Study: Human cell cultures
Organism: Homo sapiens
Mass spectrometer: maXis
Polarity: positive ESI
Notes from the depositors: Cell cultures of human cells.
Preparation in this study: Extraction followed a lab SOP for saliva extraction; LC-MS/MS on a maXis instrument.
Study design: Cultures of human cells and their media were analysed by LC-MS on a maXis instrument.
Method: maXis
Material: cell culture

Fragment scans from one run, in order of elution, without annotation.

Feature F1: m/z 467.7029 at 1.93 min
main peaks at m/z 246.121, 263.146, 458.693, 459.190, 459.690.
other peaks at m/z 118.076, 138.060, 156.048, 160.043, 168.079, 174.006, 176.093, 179.124, 181.090, 203.114, 217.064, 221.120, 228.101, 239.129, 245.128, 302.127, 302.279, 328.403, 331.134, 347.164, 365.984, 379.181, 390.147, 407.189, 408.179, 425.203, 436.692, 438.185, 460.194, 460.217, 460.701.

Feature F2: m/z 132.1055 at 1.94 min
main peaks at m/z 132.105.
other peaks at m/z 113.963, 115.074.

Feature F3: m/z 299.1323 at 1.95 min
main peaks at m/z 114.039, 160.045, 263.145.
other peaks at m/z 86.062, 87.029, 98.023, 115.040, 145.048, 145.072, 161.045, 176.073, 176.095, 179.107, 186.091, 187.080, 203.116, 204.089, 220.045, 220.106, 221.131, 229.112, 230.093, 245.142, 246.115, 247.149, 248.107, 261.114, 264.150, 265.147, 272.037, 278.146, 283.275, 286.114, 290.148, 292.147, 297.249.

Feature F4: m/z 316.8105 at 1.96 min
main peaks at m/z 114.041, 128.076, 149.062, 160.043, 178.099, 186.088, 204.095, 221.124, 246.120, 247.131, 263.151.
other peaks at m/z 95.086, 101.023, 112.071, 117.057, 176.072, 217.057, 218.066, 229.089, 245.127, 263.121, 284.112, 315.051, 315.168.

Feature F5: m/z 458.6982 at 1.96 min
main peaks at m/z 160.043, 220.043, 226.997, 263.140, 390.160, 407.183, 420.197, 451.702, 458.698.
other peaks at m/z 188.218, 190.997, 206.080, 232.166, 245.074, 279.121, 288.129, 302.123, 320.130, 379.175, 407.212, 408.189, 432.085, 450.185, 452.193.

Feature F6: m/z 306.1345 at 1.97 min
main peaks at m/z 99.045, 99.953, 122.065, 160.043, 176.091, 246.124, 263.151.
other peaks at m/z 91.053, 100.052, 102.027, 103.048, 108.047, 115.026, 136.077, 140.072, 145.049, 149.073, 158.086, 165.068, 169.064, 171.055, 203.117, 217.065, 220.045, 221.126, 222.119, 242.071, 245.078, 247.121, 264.144, 271.093, 272.816, 288.129, 300.126.

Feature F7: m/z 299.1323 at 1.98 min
main peaks at m/z 160.045, 263.146.
other peaks at m/z 112.056, 114.040, 124.121, 142.035, 148.078, 151.056, 161.047, 162.037, 176.069, 176.087, 180.018, 186.091, 200.100, 203.102, 204.099, 208.062, 212.098, 217.066, 220.084, 220.113, 221.121, 222.125, 225.102, 228.112, 229.090, 239.243, 241.022, 245.143, 246.122, 247.127, 261.124, 264.160.

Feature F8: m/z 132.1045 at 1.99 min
main peaks at m/z 86.099, 132.103.
other peaks at m/z 85.089, 113.966.

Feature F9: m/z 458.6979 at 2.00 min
main peaks at m/z 112.088, 160.044, 203.120, 218.067, 220.044, 224.069, 249.084, 263.145, 264.147, 265.142, 287.147, 304.149, 336.111, 349.807, 407.190, 452.177.
other peaks at m/z 115.035, 125.031, 140.071, 176.092, 180.122, 186.087, 192.884, 217.068, 263.234, 263.922, 266.110, 288.137, 321.137, 338.109, 384.042, 402.163, 409.199, 437.192, 452.340, 452.476.

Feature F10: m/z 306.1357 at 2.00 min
main peaks at m/z 98.059, 168.078, 176.095, 204.099, 220.046, 263.146.
other peaks at m/z 88.030, 92.057, 103.009, 114.041, 129.067, 140.070, 145.049, 158.082, 161.046, 175.134, 186.093, 188.071, 189.082, 205.104, 217.055, 221.133, 228.097, 246.119, 247.113, 254.135, 259.144, 262.142, 264.158, 266.099, 269.095, 291.970, 304.153.

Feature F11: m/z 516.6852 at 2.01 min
main peaks at m/z 86.059, 160.039, 176.073, 263.153, 264.151, 407.185, 425.196, 458.696, 459.682.
other peaks at m/z 140.072, 170.068, 182.074, 185.117, 191.083, 220.053, 221.122, 232.926, 246.122, 266.048, 299.113, 303.121, 318.104, 319.103, 323.145, 356.103, 370.789, 419.694, 423.090, 425.134, 425.334, 459.201, 467.683.

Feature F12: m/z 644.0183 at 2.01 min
main peaks at m/z 644.017.
other peaks at m/z 219.091, 221.120, 263.140, 276.071, 305.038, 352.174, 389.981, 412.074, 422.500, 433.069, 447.185, 451.088, 481.009, 490.186, 502.680, 536.093, 628.213, 635.242.

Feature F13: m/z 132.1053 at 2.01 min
main peaks at m/z 86.100, 132.104.
other peaks at m/z 109.031, 113.968.

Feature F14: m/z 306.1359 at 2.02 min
main peaks at m/z 91.056, 160.044, 176.092, 263.150.
other peaks at m/z 87.028, 92.059, 98.064, 99.045, 105.034, 114.042, 122.060, 128.070, 140.072, 158.083, 161.085, 177.093, 190.069, 204.099, 205.104, 217.063, 221.123, 239.129, 246.126, 247.145, 264.149, 265.146, 283.108, 302.118, 304.060.

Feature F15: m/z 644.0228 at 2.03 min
main peaks at m/z 262.876, 314.015, 360.891, 397.993, 449.034, 494.819, 569.234, 605.270, 612.639, 623.278, 634.360.
other peaks at m/z 333.188, 485.142.

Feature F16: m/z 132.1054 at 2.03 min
main peaks at m/z 86.098, 132.102.
other peaks at m/z 113.965.

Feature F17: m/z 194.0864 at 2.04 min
main peaks at m/z 76.038, 194.083.
other peaks at m/z 76.054, 91.055, 172.948, 175.931, 176.062, 177.052.

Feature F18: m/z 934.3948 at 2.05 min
main peaks at m/z 916.368, 934.381.
other peaks at m/z 84.079, 176.098, 185.097, 223.121, 233.161, 246.127, 263.151, 277.073, 289.121, 291.131, 311.251, 368.181, 373.143, 390.159, 409.139, 475.717, 547.228, 558.057, 564.255, 565.255, 582.276, 582.889, 583.253, 722.659, 727.154, 742.130, 748.283, 757.332, 860.330, 916.757, 917.345, 917.399, 918.374, 929.905.

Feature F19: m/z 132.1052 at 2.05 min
main peaks at m/z 86.097, 132.102.
other peaks at m/z 113.966.

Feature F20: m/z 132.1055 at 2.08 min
main peaks at m/z 86.098, 132.104.
other peaks at m/z 85.068, 101.012, 113.965.

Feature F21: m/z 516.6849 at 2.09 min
main peaks at m/z 263.140, 458.691, 459.179.
other peaks at m/z 129.066, 162.077, 169.076, 172.106, 203.123, 204.091, 220.048, 240.996, 246.132, 248.095, 250.101, 252.103, 264.158, 265.064, 287.145, 335.124, 343.137, 353.116, 390.152, 400.136, 407.158, 408.190, 416.987, 453.961, 458.118, 459.353, 467.145, 478.173, 487.700, 497.987, 500.386, 508.696.

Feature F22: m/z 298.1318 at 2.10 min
main peaks at m/z 84.051, 160.044, 203.094, 221.134, 247.104, 283.178.
other peaks at m/z 91.051, 100.044, 108.051, 114.039, 122.062, 127.041, 133.086, 143.065, 145.049, 155.909, 159.068, 161.100, 162.083, 176.095, 179.104, 183.098, 187.007, 201.111, 204.091, 207.126, 232.951, 248.102, 263.240.

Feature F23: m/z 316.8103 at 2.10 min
main peaks at m/z 86.062, 114.035, 158.084, 160.048, 162.036, 221.121, 263.150, 264.150.
other peaks at m/z 91.058, 110.062, 113.044, 115.046, 131.093, 134.015, 140.066, 143.060, 146.072, 153.091, 168.077, 174.085, 175.056, 181.084, 204.093, 204.118, 230.097, 239.118, 245.133, 246.123, 254.109, 261.133, 266.094, 276.106, 278.102, 281.186, 284.144, 288.135.

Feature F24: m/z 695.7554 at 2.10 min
main peaks at m/z 136.077, 217.082, 233.098, 274.115, 502.238, 539.994, 622.033, 628.548, 655.751, 656.256, 657.280, 679.662, 688.287.
other peaks at m/z 116.078, 189.085, 197.054, 213.087, 242.111, 245.981, 255.113, 284.165, 301.120, 307.099, 315.136, 331.959, 342.076, 430.088, 461.126, 462.960, 486.110, 537.625, 571.195, 580.568, 602.997, 632.276, 647.787.

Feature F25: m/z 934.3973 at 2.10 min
main peaks at m/z 246.118, 246.135, 249.096, 263.147, 395.685, 408.199, 444.194, 474.699, 564.263, 582.299, 600.261, 622.017, 714.725, 754.003, 838.398, 900.346, 916.367, 916.409.
other peaks at m/z 136.081, 335.118, 354.177, 419.694, 460.173, 478.132, 513.360, 523.077, 538.634, 582.245, 685.730, 762.208, 832.360, 856.369, 873.376, 879.084, 898.371, 918.417.

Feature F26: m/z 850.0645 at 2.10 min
main peaks at m/z 808.003.
other peaks at m/z 205.103, 234.973, 241.036, 319.936, 341.950, 359.944, 451.965, 458.693, 499.113, 500.997, 518.023, 519.564, 543.137, 551.108, 565.900, 575.111, 581.954, 588.017, 604.249, 604.957, 608.108, 656.001, 658.127, 663.554, 671.615, 675.979, 676.984, 692.744, 695.984, 696.971, 702.306, 752.038, 808.987, 809.047, 818.162.

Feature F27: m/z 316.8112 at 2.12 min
main peaks at m/z 122.061, 160.043, 246.120, 263.146.
other peaks at m/z 91.057, 94.070, 97.027, 97.077, 101.025, 112.085, 114.038, 120.078, 123.066, 128.073, 129.053, 143.065, 158.080, 171.071, 176.097, 182.098, 186.087, 190.103, 199.059, 203.084, 203.113, 204.105, 219.058, 219.104, 221.127, 233.110, 245.133, 247.118, 255.157, 264.145, 281.118, 306.131.

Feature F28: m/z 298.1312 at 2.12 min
main peaks at m/z 96.861, 99.035, 99.051, 101.066, 160.049, 162.073, 183.053, 186.091, 204.104, 247.103, 283.172.
other peaks at m/z 85.030, 87.049, 91.062, 101.016, 113.055, 126.050, 144.064, 145.051, 151.051, 172.036, 179.070, 197.059, 205.093, 220.037, 222.124, 230.086, 237.924, 239.123, 248.102, 251.145, 257.204, 258.039, 263.142, 266.268, 280.907.

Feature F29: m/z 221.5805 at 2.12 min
main peaks at m/z 130.051, 148.052, 176.057, 176.084.
other peaks at m/z 102.050, 102.090, 120.046, 149.062, 166.079, 178.068.

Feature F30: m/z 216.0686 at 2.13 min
main peaks at m/z 99.047, 112.074, 199.091, 201.108, 201.185.
other peaks at m/z 171.100.

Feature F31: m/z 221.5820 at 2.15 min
main peaks at m/z 102.056, 130.049, 148.052.
other peaks at m/z 120.046, 148.089, 149.070, 161.040, 191.067, 195.052, 204.969, 205.076, 217.962, 220.052.

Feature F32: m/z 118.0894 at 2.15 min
main peaks at m/z 118.087.
other peaks at m/z 118.129.

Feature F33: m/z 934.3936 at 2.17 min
main peaks at m/z 263.143, 458.689, 467.705, 934.388.
other peaks at m/z 116.068, 118.085, 160.043, 215.123, 217.059, 221.117, 239.119, 258.088, 314.080, 335.098, 337.130, 350.050, 390.160, 395.179, 407.206, 450.674, 459.188, 474.698, 475.707, 507.976, 547.525, 554.250, 564.263, 573.998, 622.046, 623.626, 757.333, 869.743, 872.426, 916.370, 917.381, 918.375.

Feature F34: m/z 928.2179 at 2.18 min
main peaks at m/z 217.069, 263.144, 458.688, 459.208.
other peaks at m/z 176.088, 213.104, 246.120, 321.917, 335.109, 371.147, 378.167, 379.175, 407.184, 408.195, 454.961, 459.700, 464.127, 465.138, 467.693, 519.265, 553.207, 553.276, 566.938, 567.977, 589.573, 597.231, 606.141, 622.028, 644.001, 677.998, 724.283, 758.326, 779.234, 892.361, 924.034, 925.035.

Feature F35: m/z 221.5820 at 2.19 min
main peaks at m/z 130.053, 148.052.
other peaks at m/z 139.046, 176.054, 220.049.

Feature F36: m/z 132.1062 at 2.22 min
main peaks at m/z 86.097, 132.104.
other peaks at m/z 113.968.

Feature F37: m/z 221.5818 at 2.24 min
main peaks at m/z 130.051, 148.052, 176.055.
other peaks at m/z 84.046, 102.055, 120.043, 131.057, 149.068, 158.052, 177.065, 178.069, 183.063, 189.056.

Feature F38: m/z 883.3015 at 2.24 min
main peaks at m/z 295.094.
other peaks at m/z 201.089, 296.100, 317.073, 442.140, 443.152, 500.078, 518.061, 588.912, 796.225, 844.021, 854.106.

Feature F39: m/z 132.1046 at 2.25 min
main peaks at m/z 86.098, 132.103.
other peaks at m/z 86.072, 87.097, 113.961.

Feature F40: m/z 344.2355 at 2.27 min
main peaks at m/z 327.202.
other peaks at m/z 87.046, 89.057, 123.084, 156.005, 160.044, 167.068, 167.101, 168.136, 177.112, 178.109, 186.082, 221.144, 228.123, 246.137, 283.168, 317.109, 328.199.
